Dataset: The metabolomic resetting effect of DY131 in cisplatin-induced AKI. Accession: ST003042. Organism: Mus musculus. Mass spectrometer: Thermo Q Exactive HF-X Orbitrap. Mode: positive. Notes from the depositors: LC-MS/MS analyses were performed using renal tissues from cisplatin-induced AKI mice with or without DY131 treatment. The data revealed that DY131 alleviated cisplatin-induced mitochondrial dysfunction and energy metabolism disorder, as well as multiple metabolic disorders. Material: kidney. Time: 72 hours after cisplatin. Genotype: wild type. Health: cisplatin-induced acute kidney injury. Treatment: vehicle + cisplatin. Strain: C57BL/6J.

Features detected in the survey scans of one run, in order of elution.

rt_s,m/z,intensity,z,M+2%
581,279.1,9.3e3,-,-
582,210.2,1.8e4,-,-
582,287.1,8.1e3,-,-
583,285.1,1.4e4,-,-
583,261.1,1.2e4,-,-
583,297.1,9.3e3,-,-
583,380.9,8.1e3,-,-
583,262.2,7.2e3,-,-
584,344.2,2.7e4,-,-
584,195.1,2.2e4,-,-
584,297.2,9.0e3,-,-
585,151.1,2.9e4,-,-
585,145.1,1.8e4,-,-
585,457.2,9.8e3,-,-
586,209.2,9.2e4,-,-
586,237.2,7.7e4,-,-
586,177.1,3.5e4,-,-
586,179.1,2.1e4,-,-
586,244.2,1.4e4,-,-
586,264.2,9.5e3,-,-
586,235.1,8.8e3,-,-
586,218.1,8.2e3,-,-
587,281.0,5.0e4,-,-
587,242.2,2.7e4,-,-
587,284.2,2.0e4,-,-
587,259.1,1.4e4,-,-
587,501.2,7.3e3,-,-
588,225.2,8.1e4,-,-
588,256.3,4.0e4,-,-
588,195.1,2.7e4,-,-
588,198.1,1.7e4,-,-
588,375.1,1.7e4,-,-
588,251.1,1.2e4,-,-
589,322.2,2.4e4,-,-
589,309.2,2.0e4,-,-
590,165.1,2.2e5,-,-
590,430.2,2.4e4,-,-
590,329.2,1.5e4,-,-
590,201.1,8.8e3,-,-
591,175.1,8.9e4,-,-
591,359.1,6.6e4,1,-
591,257.1,2.7e4,-,-
591,103.1,1.7e4,-,-
591,292.2,1.6e4,-,-
591,426.0,9.1e3,-,-
591,304.1,7.5e3,-,-
592,104.1,1.6e5,-,-
592,230.2,1.1e4,-,-
593,305.1,7.5e3,-,-
594,106.1,9.2e4,-,-
594,153.1,7.1e4,-,-
594,303.1,1.0e4,-,-
595,326.2,3.7e4,-,-
595,244.2,2.0e4,-,-
595,254.1,2.0e4,-,-
595,135.1,1.4e4,-,-
595,282.2,1.0e4,-,-
595,260.2,1.0e4,-,-
596,288.3,2.6e5,1,-
596,237.2,1.0e5,-,-
596,228.2,6.4e4,-,-
596,238.2,4.0e4,-,-
596,195.1,2.7e4,-,-
596,235.9,2.4e4,-,-
596,250.2,1.6e4,-,-
596,276.2,1.0e4,-,-
596,263.2,9.5e3,-,-
596,81.1,7.1e3,-,-
597,187.1,3.3e4,-,-
597,179.1,2.3e4,-,-
597,196.1,1.2e4,-,-
597,75.1,7.4e3,-,-
598,258.1,8.0e4,-,-
598,180.1,3.3e4,-,-
598,199.2,3.1e4,-,-
598,233.9,2.4e4,-,-
598,235.2,1.1e4,-,-
598,192.1,9.1e3,-,-
598,82.1,8.7e3,-,-
598,262.2,7.4e3,-,-
599,181.0,2.6e5,-,-
599,194.2,1.9e5,-,-
599,237.2,1.1e5,-,-
599,227.2,9.6e4,-,-
599,225.2,8.9e4,-,-
599,212.2,8.3e4,-,-
599,328.2,7.3e4,-,-
599,153.1,7.0e4,-,-
599,351.2,2.6e4,-,-
599,253.2,1.5e4,-,-
599,241.2,1.5e4,-,-
599,220.1,1.2e4,-,-
599,302.1,1.1e4,-,-
599,298.9,7.1e3,-,-
600,83.1,3.3e5,-,-
600,97.1,2.1e5,-,-
600,139.1,8.5e4,-,-
600,325.2,3.4e4,-,-
600,211.1,2.4e4,-,-
600,269.1,1.9e4,-,-
